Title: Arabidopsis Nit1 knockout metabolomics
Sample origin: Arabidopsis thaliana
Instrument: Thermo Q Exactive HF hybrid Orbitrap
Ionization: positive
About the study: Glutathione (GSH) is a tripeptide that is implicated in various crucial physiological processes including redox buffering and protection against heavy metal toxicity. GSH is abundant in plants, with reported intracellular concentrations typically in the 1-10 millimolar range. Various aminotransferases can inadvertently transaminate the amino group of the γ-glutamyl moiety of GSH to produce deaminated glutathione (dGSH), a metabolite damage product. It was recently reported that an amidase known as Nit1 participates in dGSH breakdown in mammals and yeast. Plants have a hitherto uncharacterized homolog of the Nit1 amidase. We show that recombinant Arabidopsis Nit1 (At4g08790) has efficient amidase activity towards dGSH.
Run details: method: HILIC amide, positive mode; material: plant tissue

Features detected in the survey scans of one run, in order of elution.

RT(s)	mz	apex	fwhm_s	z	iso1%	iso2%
604	192.0620	5.9e6	3	1	7	14
604	171.0436	2.5e6	3	-	-	-
604	368.9399	2.3e6	2	1	28	32
604	94.5462	2.0e6	3	-	-	-
604	293.9619	1.9e6	3	1	27	30
604	73.5318	1.8e6	3	-	-	-
604	405.0100	8.9e6	2	1	10	-
604	589.0325	6.3e6	2	1	29	18
604	584.0897	4.6e6	2	1	20	-
604	179.9814	3.3e6	3	1	15	13
604	422.0366	3.0e6	2	1	12	-
604	276.9650	2.3e6	2	-	-	-
604	83.0383	2.1e6	3	-	-	-
604	161.9707	1.7e6	4	-	-	-
606	329.0529	1.5e6	2	2	40	-
606	318.0683	7.4e6	2	2	35	-
606	308.0813	3.7e6	3	2	22	-
606	635.1291	3.1e6	3	1	43	24
606	319.0666	1.8e6	2	2	30	-
606	631.2675	1.6e6	2	1	28	-
606	413.2134	1.4e6	3	1	23	-
607	156.0769	4.0e6	3	1	7	-
607	147.0764	3.4e6	5	1	7	-
607	147.1626	3.2e6	2	1	8	-
607	131.1292	2.6e6	10	-	-	-
607	337.1721	2.0e6	3	1	12	-
607	218.1866	1.9e6	3	-	-	-
607	261.1925	1.7e6	3	1	13	-
607	647.2147	1.3e6	2	1	30	-
607	263.0877	1.3e6	12	-	-	-
607	84.0809	1.1e6	9	-	-	-
607	160.1810	9.2e6	9	1	9	-
607	112.1122	7.2e6	3	1	9	-
607	72.0809	4.1e6	3	1	6	-
607	275.2081	2.6e6	3	1	13	-
607	102.0551	2.5e6	3	-	-	-
607	466.2037	2.3e6	3	1	24	-
607	164.0741	1.5e6	6	-	-	-
607	278.2078	2.1e6	7	-	-	-
607	291.0760	1.4e6	2	-	-	-
608	278.5729	2.0e6	2	2	22	-
608	556.1383	1.3e6	3	1	31	-
608	72.0809	3.8e6	5	1	6	-
608	808.7958	1.3e6	3	-	-	-
608	718.8206	1.2e6	3	-	-	-
609	744.0839	1.2e6	3	1	33	-
609	808.5465	1.1e6	2	-	-	-
610	128.0194	7.2e6	5	-	-	-
610	234.1815	4.9e6	4	1	12	-
610	130.0500	3.7e6	3	-	-	-
611	88.0758	5.9e6	2	-	-	-
613	74.0965	2.1e6	3	-	-	-
613	130.0500	3.4e6	4	-	-	-
613	102.0551	2.7e6	7	-	-	-
613	84.0445	2.3e6	9	-	-	-
613	536.1828	2.1e6	2	1	19	-
613	128.0194	4.8e6	6	-	-	-
614	88.0758	6.6e6	2	-	-	-
614	74.0965	1.8e6	2	-	-	-
615	100.0758	8.1e6	13	-	-	-
616	130.0500	3.8e6	10	-	-	-
617	88.0758	6.4e6	2	-	-	-
617	130.1421	1.7e6	16	-	-	-
618	143.9971	8.1e6	1	-	-	-
618	214.9177	6.2e6	3	1	4	-
618	232.9284	3.4e6	3	-	-	-
618	90.5260	2.3e6	4	-	-	-
618	79.0180	1.8e6	3	-	-	-
618	88.9527	1.2e6	3	-	-	-
619	255.9444	7.0e6	3	1	5	-
619	273.9550	3.1e6	3	1	7	-
619	99.5313	1.9e6	5	-	-	-
619	102.9704	1.4e6	3	-	-	-
619	129.9791	1.4e6	5	-	-	-
619	100.0758	7.9e6	3	1	7	-
619	72.0809	4.0e6	9	-	-	-
619	185.0236	2.7e6	6	1	4	-
619	296.9710	1.8e6	3	-	-	-
620	74.0965	2.0e6	7	-	-	-
620	131.1292	2.0e6	22	-	-	-
620	112.1122	8.6e6	6	-	-	-
620	147.1627	3.8e6	16	-	-	-
620	102.0551	2.2e6	6	-	-	-
620	84.0445	2.2e6	12	-	-	-
621	84.0809	1.1e6	13	-	-	-
623	100.0758	8.2e6	7	-	-	-
623	112.1122	7.2e6	16	-	-	-
626	123.0554	2.1e6	2	-	-	-
626	203.2233	2.8e6	19	1	13	-
626	118.0652	1.9e6	40	-	-	-
627	74.0965	2.1e6	4	-	-	-
627	102.0551	2.2e6	4	-	-	-
628	84.9598	7.6e6	3	-	-	-
628	128.0194	1.3e6	14	-	-	-
629	88.0758	7.1e6	6	-	-	-
629	84.0445	2.2e6	4	-	-	-
629	74.0965	2.2e6	5	-	-	-
629	123.0554	2.0e6	2	-	-	-
629	61.0399	1.9e6	36	-	-	-
629	74.0601	1.4e6	42	-	-	-
630	130.0500	3.2e6	6	-	-	-
630	102.0551	1.8e6	2	-	-	-
631	84.9598	6.1e6	5	-	-	-
631	232.1198	1.7e6	151	-	-	-
632	84.0445	2.1e6	4	-	-	-
633	102.0551	2.1e6	4	-	-	-
633	123.0554	2.0e6	8	-	-	-
634	74.0965	2.1e6	2	-	-	-
635	146.1722	1.2e6	15	-	-	-
635	84.9598	4.1e6	4	-	-	-
636	74.0965	2.0e6	2	-	-	-
636	130.0500	3.2e6	7	-	-	-
637	102.0551	1.9e6	3	-	-	-
638	158.0272	6.6e6	110	-	-	-
638	141.0005	2.5e6	40	1	6	-
639	88.0758	7.1e6	8	-	-	-
639	102.0551	1.9e6	4	1	6	-
640	112.1122	3.9e6	4	-	-	-
640	123.0554	1.9e6	5	-	-	-
641	88.0758	7.3e6	2	-	-	-
642	118.0864	3.2e6	10	-	-	-
642	131.1292	1.3e6	37	-	-	-
642	74.0967	2.0e6	2	-	-	-
643	118.0866	2.9e6	3	-	-	-
643	88.0758	7.3e6	6	-	-	-
643	84.0445	2.3e6	18	-	-	-
643	74.0965	2.1e6	9	-	-	-
643	102.0551	2.1e6	3	-	-	-
643	61.0399	1.9e6	8	-	-	-
644	130.0500	3.5e6	10	-	-	-
644	112.1122	3.3e6	7	-	-	-
644	118.0652	1.7e6	10	-	-	-
645	84.9598	2.6e6	5	-	-	-
646	102.0551	1.8e6	4	-	-	-
647	163.1330	2.6e6	89	-	-	-
648	88.0758	7.1e6	3	-	-	-
648	118.0864	3.3e6	3	-	-	-
648	123.0554	1.7e6	3	-	-	-
648	118.0652	1.7e6	8	-	-	-
649	84.9598	2.4e6	5	-	-	-
649	74.0965	2.1e6	5	-	-	-
649	100.0758	8.5e6	33	-	-	-
650	125.9864	5.0e6	20	-	-	-
650	118.0864	3.2e6	3	-	-	-
650	72.0810	1.8e6	3	-	-	-
650	123.0554	1.8e6	5	-	-	-
650	74.0601	1.2e6	55	-	-	-
653	175.1192	3.5e6	48	1	8	-
653	112.1122	2.9e6	7	-	-	-
653	102.0551	2.1e6	10	-	-	-
655	84.9598	2.0e6	5	-	-	-
655	61.0399	1.9e6	7	-	-	-
657	163.1330	2.4e6	8	-	-	-
658	84.9598	1.7e6	4	-	-	-
658	88.0758	7.5e6	6	-	-	-
659	130.0500	3.9e6	40	1	6	-
659	118.0653	1.6e6	2	-	-	-
659	112.1122	2.3e6	7	-	-	-
659	74.0965	2.1e6	2	-	-	-
660	61.0399	1.9e6	5	-	-	-
660	123.0554	1.6e6	10	-	-	-
662	74.0965	2.1e6	6	-	-	-
663	84.9598	1.5e6	8	-	-	-
663	102.0551	2.0e6	8	-	-	-
663	132.0479	1.3e6	17	-	-	-
664	118.0653	1.5e6	4	-	-	-
665	163.1330	2.6e6	39	-	-	-
667	88.0758	7.8e6	8	-	-	-
667	118.0864	3.7e6	12	-	-	-
667	74.0965	1.9e6	3	-	-	-
667	118.0653	1.8e6	6	-	-	-
667	123.0554	1.5e6	5	-	-	-
667	72.0809	1.4e6	4	-	-	-
668	84.9598	1.3e6	2	-	-	-
668	112.1122	1.6e6	3	-	-	-
668	72.0809	1.2e6	1	-	-	-
669	102.0551	2.1e6	11	-	-	-
669	177.0872	2.0e6	63	1	7	-
669	74.0966	2.0e6	2	-	-	-
669	147.0764	1.7e6	50	-	-	-
670	132.0479	1.3e6	10	-	-	-
670	84.9598	1.2e6	9	-	-	-
671	112.1122	1.3e6	2	-	-	-
672	88.0758	8.0e6	7	-	-	-
672	84.0445	2.2e6	35	-	-	-
672	61.0399	2.2e6	14	-	-	-
672	72.0809	1.4e6	31	-	-	-
673	74.0965	2.2e6	7	-	-	-
674	129.1388	2.1e6	3	-	-	-
677	118.0655	1.1e6	4	-	-	-
679	74.0965	2.0e6	6	-	-	-
679	61.0399	2.0e6	5	-	-	-
679	102.0551	1.6e6	5	-	-	-
681	88.0758	7.8e6	9	-	-	-
681	118.0864	3.4e6	9	-	-	-
681	61.0399	2.0e6	3	-	-	-
681	125.9864	1.9e6	7	-	-	-
681	102.0551	1.7e6	3	-	-	-
681	118.0653	1.5e6	3	-	-	-
681	123.0554	1.3e6	7	-	-	-
681	132.0479	1.2e6	10	-	-	-
683	141.0005	2.3e6	134	-	-	-
686	118.0864	3.8e6	5	-	-	-
687	61.0399	2.3e6	9	-	-	-
687	74.0965	2.0e6	2	-	-	-
688	129.1387	2.0e6	11	-	-	-
688	125.9864	1.9e6	15	-	-	-
688	259.1477	1.3e6	60	-	-	-
689	118.0864	3.5e6	4	-	-	-
692	88.0758	8.6e6	9	-	-	-
692	74.0965	2.1e6	12	-	-	-
692	102.0551	1.9e6	18	-	-	-
692	123.0554	1.4e6	6	-	-	-
692	132.0479	1.4e6	14	-	-	-
692	147.0764	1.2e6	12	-	-	-
692	61.0399	2.2e6	2	-	-	-
692	118.0652	1.8e6	6	-	-	-
693	129.1387	1.5e6	5	-	-	-
695	130.0500	3.6e6	27	-	-	-
700	88.0758	8.4e6	7	-	-	-
701	123.0554	1.3e6	3	-	-	-
702	118.0864	3.5e6	2	-	-	-
702	84.0445	2.1e6	6	-	-	-
702	125.9864	1.4e6	3	-	-	-
703	61.0399	2.2e6	3	-	-	-
703	88.0758	8.4e6	6	-	-	-
703	74.0965	2.1e6	6	-	-	-
703	102.0551	1.7e6	13	-	-	-
704	125.9864	1.1e6	22	-	-	-
705	118.0864	3.2e6	6	-	-	-
705	61.0399	2.3e6	3	-	-	-
707	74.0966	1.8e6	2	-	-	-
707	118.0653	1.5e6	5	-	-	-
710	118.0652	1.6e6	2	-	-	-
712	88.0758	7.5e6	5	-	-	-
712	74.0965	1.7e6	3	-	-	-
713	88.0758	8.0e6	5	-	-	-
713	74.0965	2.2e6	6	1	6	-
713	84.0445	2.1e6	18	-	-	-
713	118.0652	1.8e6	10	-	-	-
714	61.0399	2.3e6	7	-	-	-
714	102.0551	1.7e6	9	1	5	-
715	118.0864	3.5e6	9	-	-	-
715	74.0966	2.1e6	4	-	-	-
717	146.0812	1.1e6	21	-	-	-
718	123.0554	1.2e6	12	-	-	-
719	118.0864	3.2e6	4	-	-	-
724	88.0758	7.7e6	10	-	-	-
724	118.0863	3.3e6	6	-	-	-
724	74.0965	2.4e6	5	-	-	-
726	118.0652	1.9e6	16	-	-	-
726	102.0551	1.4e6	7	-	-	-
727	118.0863	3.3e6	4	-	-	-
730	74.0965	2.1e6	4	-	-	-
730	61.0399	2.5e6	6	1	1	-
733	88.0758	7.3e6	10	-	-	-
733	74.0965	2.0e6	13	-	-	-
733	146.0812	1.1e6	20	-	-	-
735	118.0863	3.3e6	5	-	-	-
736	118.0652	1.5e6	2	-	-	-
738	88.0758	6.8e6	5	-	-	-
738	61.0399	2.0e6	4	-	-	-
738	84.0445	1.6e6	2	-	-	-
738	102.0551	1.2e6	5	-	-	-
740	84.0445	1.5e6	4	-	-	-
741	146.1652	1.0e7	5	-	-	-
742	61.0399	1.9e6	3	-	-	-
743	61.0399	2.0e6	2	-	-	-
744	118.0863	3.2e6	9	-	-	-
744	102.0551	1.2e6	7	-	-	-
747	146.1653	9.9e6	6	-	-	-
747	88.0758	6.9e6	8	-	-	-
747	118.0652	1.9e6	5	-	-	-
749	118.0863	3.0e6	8	-	-	-
749	61.0399	2.1e6	6	-	-	-
749	74.0965	2.0e6	9	1	5	-
753	118.0863	3.0e6	2	-	-	-
753	84.0445	1.8e6	12	-	-	-
753	102.0551	1.1e6	6	-	-	-
753	160.0792	1.3e6	82	-	-	-
754	146.1652	8.8e6	8	-	-	-
754	118.0863	2.9e6	20	-	-	-
754	118.0652	1.8e6	6	-	-	-
755	100.0758	8.6e6	59	-	-	-
756	147.0764	1.5e6	62	-	-	-
759	74.0966	1.9e6	2	-	-	-
760	147.0764	1.5e6	6	-	-	-
761	74.0965	1.6e6	5	-	-	-
762	61.0399	1.7e6	2	-	-	-
763	74.0965	1.6e6	2	-	-	-
763	88.0758	6.6e6	7	-	-	-
763	84.0445	1.6e6	10	-	-	-
765	118.0652	1.9e6	5	-	-	-
766	100.0758	8.4e6	3	-	-	-
767	61.0399	1.9e6	8	-	-	-
768	147.0764	1.7e6	5	-	-	-
772	88.0758	6.0e6	4	-	-	-
774	61.0399	2.1e6	2	-	-	-
774	118.0652	1.9e6	7	-	-	-
775	88.0758	5.8e6	2	-	-	-
775	147.0765	2.0e6	34	-	-	-
775	74.0965	1.7e6	3	-	-	-
776	118.0652	1.9e6	3	-	-	-
777	88.0758	5.9e6	6	-	-	-
777	146.1653	5.0e6	9	-	-	-
777	61.0399	2.0e6	2	-	-	-
780	61.0399	2.0e6	4	-	-	-
781	74.0965	1.7e6	5	-	-	-
785	118.0864	2.2e6	3	-	-	-
787	118.0864	2.0e6	3	-	-	-
788	61.0399	2.0e6	8	-	-	-
788	84.0446	1.3e6	6	-	-	-
790	118.0652	1.9e6	5	-	-	-
790	74.0965	1.5e6	6	-	-	-
791	118.0864	2.0e6	4	-	-	-
791	130.0500	3.3e6	27	-	-	-
791	61.0399	2.3e6	3	-	-	-
791	84.0445	1.6e6	3	-	-	-
792	163.1330	2.6e6	121	-	-	-
793	84.0446	1.3e6	3	-	-	-
794	61.0399	1.7e6	6	-	-	-
796	118.0654	1.8e6	3	-	-	-
796	74.0965	1.3e6	2	-	-	-
798	118.0864	1.9e6	6	-	-	-
798	74.0965	1.5e6	5	-	-	-
801	61.0399	1.9e6	6	-	-	-
801	84.0445	1.4e6	2	-	-	-
802	118.0652	2.0e6	4	-	-	-
804	118.0864	1.6e6	4	-	-	-
804	147.0765	1.1e6	3	-	-	-
805	141.0005	1.9e6	25	1	7	6
805	74.0965	1.4e6	5	-	-	-
807	147.0765	1.3e6	21	-	-	-
808	88.0758	4.8e6	6	-	-	-
808	118.0864	1.6e6	9	-	-	-
808	84.0445	1.4e6	6	-	-	-
808	118.0652	1.9e6	5	-	-	-
808	61.0399	1.8e6	4	1	1	-
810	84.0445	1.2e6	4	-	-	-
812	61.0399	1.8e6	3	-	-	-
814	88.0758	4.8e6	2	-	-	-
814	84.0445	1.3e6	12	-	-	-
815	100.0758	8.9e6	5	1	6	-
815	118.0864	1.3e6	3	-	-	-
815	74.0965	1.2e6	3	-	-	-
817	61.0399	1.9e6	3	-	-	-
817	88.0758	4.7e6	5	-	-	-
818	118.0653	2.0e6	9	-	-	-
818	118.0866	1.2e6	4	-	-	-
819	61.0399	1.7e6	4	-	-	-
822	163.1330	2.3e6	2	-	-	-
823	100.0758	9.0e6	8	-	-	-
824	74.0966	1.2e6	2	-	-	-
825	61.0399	1.6e6	2	-	-	-
826	84.0445	1.2e6	17	-	-	-
827	118.0653	2.1e6	9	-	-	-
829	146.0636	1.0e7	17	-	-	-
829	88.0758	4.5e6	3	-	-	-
829	61.0399	1.7e6	11	-	-	-
829	74.0965	1.3e6	4	1	5	-
829	88.0759	4.3e6	2	-	-	-
833	88.0759	4.1e6	4	-	-	-
833	61.0399	1.6e6	2	-	-	-
834	74.0965	1.4e6	7	-	-	-
836	118.0652	1.9e6	2	-	-	-
837	61.0399	1.4e6	2	-	-	-
839	88.0758	4.5e6	4	-	-	-
839	118.0652	2.1e6	4	-	-	-
839	61.0399	1.5e6	4	-	-	-
840	118.0654	1.9e6	3	-	-	-
842	118.0654	1.9e6	1	-	-	-
842	74.0966	1.3e6	3	-	-	-
843	61.0400	1.5e6	7	-	-	-
845	163.1330	2.5e6	6	-	-	-
846	146.0636	7.5e6	2	-	-	-
846	74.0966	1.4e6	2	-	-	-
847	100.0758	9.8e6	6	-	-	-
848	118.0653	2.2e6	6	-	-	-
850	61.0399	1.5e6	9	-	-	-
854	74.0965	1.8e6	2	-	-	-
854	146.0636	8.7e6	9	-	-	-
854	88.0758	4.4e6	9	-	-	-
854	118.0653	2.2e6	7	-	-	-
855	74.0965	1.8e6	1	-	-	-
857	74.0965	2.1e6	7	-	-	-
857	61.0399	1.6e6	3	-	-	-
857	146.0636	8.4e6	14	-	-	-
857	88.0758	4.5e6	9	-	-	-
857	163.1330	2.5e6	22	-	-	-
859	61.0399	1.5e6	2	-	-	-
863	74.0965	1.8e6	1	-	-	-
865	61.0399	1.3e6	6	-	-	-
866	88.0758	4.6e6	4	-	-	-
866	118.0654	1.9e6	3	-	-	-
870	61.0399	1.3e6	5	-	-	-
872	88.0758	4.4e6	2	-	-	-
872	146.0635	8.0e6	29	-	-	-
874	88.0758	4.5e6	8	-	-	-
874	74.0965	1.2e6	3	-	-	-
875	61.0399	1.2e6	3	-	-	-
875	92.0370	1.1e6	6	-	-	-
878	118.0652	1.9e6	5	-	-	-
882	92.0370	1.2e6	7	-	-	-
884	61.0399	1.1e6	8	-	-	-
885	74.0965	1.2e6	6	-	-	-
890	61.0399	1.2e6	5	-	-	-
890	88.0758	4.3e6	7	-	-	-
893	118.0652	1.9e6	14	-	-	-
894	118.0654	1.9e6	2	-	-	-
895	61.0399	1.2e6	6	-	-	-
897	163.1330	2.5e6	29	-	-	-
898	88.0758	4.3e6	2	-	-	-
898	144.9823	1.2e6	54	-	-	-
